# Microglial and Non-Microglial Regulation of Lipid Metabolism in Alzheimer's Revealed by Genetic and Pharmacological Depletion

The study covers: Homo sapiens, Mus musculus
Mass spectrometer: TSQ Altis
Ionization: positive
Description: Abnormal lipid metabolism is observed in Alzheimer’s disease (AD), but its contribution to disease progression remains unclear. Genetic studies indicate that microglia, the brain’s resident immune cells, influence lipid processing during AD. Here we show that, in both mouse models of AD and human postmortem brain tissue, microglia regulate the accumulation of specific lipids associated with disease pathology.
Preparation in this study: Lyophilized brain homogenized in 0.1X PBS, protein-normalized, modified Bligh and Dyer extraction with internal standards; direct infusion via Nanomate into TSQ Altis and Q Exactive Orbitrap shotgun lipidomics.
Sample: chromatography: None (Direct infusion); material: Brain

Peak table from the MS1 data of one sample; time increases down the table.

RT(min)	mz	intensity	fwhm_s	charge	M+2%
0.72	590.0	3.1e5	9	-	-
0.72	553.9	2.9e5	4	-	-
0.72	620.1	2.9e5	8	-	-
0.72	950.9	2.9e5	11	-	-
0.72	543.4	2.6e5	5	-	-
0.73	955.3	3.7e5	16	-	-
0.73	980.1	3.6e5	8	-	-
0.73	602.6	3.5e5	9	-	-
0.73	664.4	3.2e5	261	-	-
0.73	542.1	2.9e5	22	-	-
0.73	504.1	2.7e5	29	-	-
0.73	533.7	2.7e5	17	-	-
0.73	582.3	2.6e5	3	-	-
0.73	896.9	2.5e5	5	-	-
0.74	954.0	3.7e5	4	-	-
0.74	723.9	3.7e5	3	-	-
0.74	955.6	3.7e5	8	-	-
0.74	983.9	3.7e5	12	-	-
0.74	717.9	3.7e5	3	-	-
0.74	602.2	3.6e5	17	-	-
0.74	963.2	3.5e5	6	-	-
0.74	675.0	3.3e5	3	-	-
0.74	731.2	3.2e5	6	-	-
0.74	667.8	2.9e5	16	-	-
0.74	893.9	3.6e5	3	-	-
0.74	521.9	3.2e5	15	-	-
0.74	568.5	3.2e5	11	-	-
0.74	577.2	3.2e5	18	-	-
0.74	620.5	3.1e5	14	-	-
0.74	591.3	2.8e5	16	-	-
0.75	965.0	3.7e5	4	-	-
0.75	980.6	3.7e5	11	-	-
0.75	961.3	3.6e5	9	-	-
0.75	634.5	3.5e5	14	-	-
0.75	627.7	3.5e5	19	-	-
0.75	650.4	3.4e5	8	-	-
0.75	703.9	3.2e5	261	-	-
0.76	886.5	3.7e5	16	-	-
0.76	562.8	3.7e5	11	-	-
0.76	536.2	3.6e5	22	-	-
0.76	714.5	3.5e5	8	-	-
0.76	707.6	3.5e5	11	-	-
0.76	690.8	3.5e5	40	-	-
0.76	598.2	3.0e5	4	-	-
0.76	882.1	2.9e5	4	-	-
0.76	673.1	2.9e5	2	-	-
0.77	889.7	3.6e5	8	-	-
0.77	642.8	3.3e5	18	-	-
0.77	646.5	3.2e5	7	-	-
0.77	616.0	3.0e5	8	-	-
0.77	639.7	3.0e5	8	-	-
0.77	844.9	2.6e5	3	-	-
0.78	546.3	3.7e5	40	-	-
0.78	666.8	3.7e5	4	-	-
0.78	703.2	3.5e5	6	-	-
0.78	698.9	3.0e5	7	-	-
0.78	572.7	2.9e5	5	-	-
0.79	826.8	3.7e5	4	-	-
0.79	673.8	3.3e5	4	-	-
0.79	649.5	3.3e5	3	-	-
0.79	992.7	3.1e5	268	-	-
0.79	594.3	3.7e5	18	-	-
0.79	937.9	3.6e5	3	-	-
0.79	614.2	3.4e5	10	-	-
0.79	908.9	3.4e5	5	-	-
0.79	514.4	3.4e5	7	-	-
0.79	646.1	3.1e5	7	-	-
0.79	508.1	3.1e5	16	-	-
0.79	654.2	3.0e5	13	-	-
0.79	612.1	2.9e5	3	-	-
0.79	506.3	2.8e5	10	-	-
0.79	655.2	2.5e5	6	-	-
0.79	539.8	2.2e5	3	-	-
0.80	858.9	3.5e5	7	-	-
0.80	995.1	3.3e5	4	-	-
0.80	555.6	2.9e5	4	-	-
0.80	534.1	2.9e5	3	-	-
0.81	917.5	3.8e5	271	-	-
0.81	578.9	3.7e5	12	-	-
0.81	974.9	3.6e5	6	-	-
0.81	661.8	3.5e5	6	-	-
0.81	714.0	3.4e5	14	-	-
0.81	659.8	3.3e5	8	-	-
0.81	530.7	3.3e5	4	-	-
0.82	978.7	3.7e5	12	-	-
0.82	564.3	3.6e5	22	-	-
0.82	588.2	3.4e5	16	-	-
0.82	663.8	3.3e5	17	-	-
0.82	577.9	3.1e5	14	-	-
0.82	690.3	3.1e5	12	-	-
0.82	714.9	3.0e5	5	-	-
0.83	591.6	3.7e5	12	-	-
0.83	553.9	3.7e5	6	-	-
0.83	563.5	3.5e5	6	-	-
0.83	825.1	3.3e5	7	-	-
0.83	658.3	2.9e5	4	-	-
0.83	582.2	2.9e5	10	-	-
0.83	557.6	2.9e5	4	-	-
0.84	962.6	3.7e5	10	-	-
0.84	641.7	3.6e5	12	-	-
